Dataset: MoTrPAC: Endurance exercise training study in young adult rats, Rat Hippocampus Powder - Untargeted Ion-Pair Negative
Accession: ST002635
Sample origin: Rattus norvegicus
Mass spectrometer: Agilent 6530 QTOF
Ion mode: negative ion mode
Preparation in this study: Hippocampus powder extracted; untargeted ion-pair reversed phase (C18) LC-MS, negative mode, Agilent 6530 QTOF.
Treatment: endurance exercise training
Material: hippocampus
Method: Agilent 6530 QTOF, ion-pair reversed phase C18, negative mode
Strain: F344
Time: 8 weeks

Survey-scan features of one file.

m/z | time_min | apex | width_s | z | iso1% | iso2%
125.939 | 8.54 | 1.2e3 | 5 | - | - | -
628.091 | 8.54 | 1.1e3 | 7 | - | - | -
91.981 | 8.54 | 1.1e3 | 4 | - | - | -
60.274 | 8.54 | 1.0e3 | 5 | - | - | -
126.153 | 8.54 | 1.0e3 | 5 | - | - | -
587.149 | 8.56 | 3.6e3 | 7 | 1 | 27 | -
80.566 | 8.56 | 3.0e3 | 6 | - | - | -
1059.658 | 8.56 | 2.7e3 | 8 | - | - | -
61.776 | 8.56 | 2.5e3 | 6 | - | - | -
62.226 | 8.56 | 2.4e3 | 7 | - | - | -
793.047 | 8.56 | 2.4e3 | 10 | - | - | -
62.333 | 8.56 | 2.2e3 | 8 | - | - | -
63.293 | 8.56 | 2.0e3 | 8 | - | - | -
80.684 | 8.56 | 2.0e3 | 6 | - | - | -
81.871 | 8.56 | 2.0e3 | 6 | - | - | -
61.855 | 8.56 | 1.8e3 | 7 | - | - | -
103.610 | 8.56 | 1.8e3 | 5 | - | - | -
666.101 | 8.56 | 1.8e3 | 9 | - | - | -
749.040 | 8.56 | 1.7e3 | 11 | - | - | -
91.888 | 8.56 | 1.6e3 | 6 | - | - | -
65.235 | 8.56 | 1.4e3 | 9 | - | - | -
108.632 | 8.56 | 1.1e3 | 4 | - | - | -
127.432 | 8.56 | 1.0e3 | 6 | - | - | -
1140.102 | 8.56 | 1.0e3 | 12 | - | - | -
886.630 | 8.56 | 9.4e2 | 6 | - | - | -
504.046 | 8.58 | 4.5e3 | 12 | 1 | 21 | -
1070.150 | 8.58 | 4.1e3 | 6 | 2 | 66 | -
63.455 | 8.58 | 3.8e3 | 8 | - | - | -
900.125 | 8.58 | 2.7e3 | 7 | - | - | -
63.616 | 8.58 | 1.8e3 | 8 | - | - | -
63.534 | 8.58 | 1.6e3 | 8 | - | - | -
81.931 | 8.58 | 1.4e3 | 5 | - | - | -
64.746 | 8.58 | 1.3e3 | 7 | - | - | -
1122.130 | 8.58 | 1.3e3 | 6 | - | - | -
63.132 | 8.58 | 1.2e3 | 7 | - | - | -
809.061 | 8.58 | 1.1e3 | 13 | - | - | -
52.927 | 8.58 | 1.1e3 | 7 | - | - | -
798.103 | 8.58 | 9.5e2 | 11 | - | - | -
813.073 | 8.59 | 4.2e3 | 14 | 1 | 39 | -
1096.103 | 8.59 | 4.0e3 | 10 | 1 | 45 | -
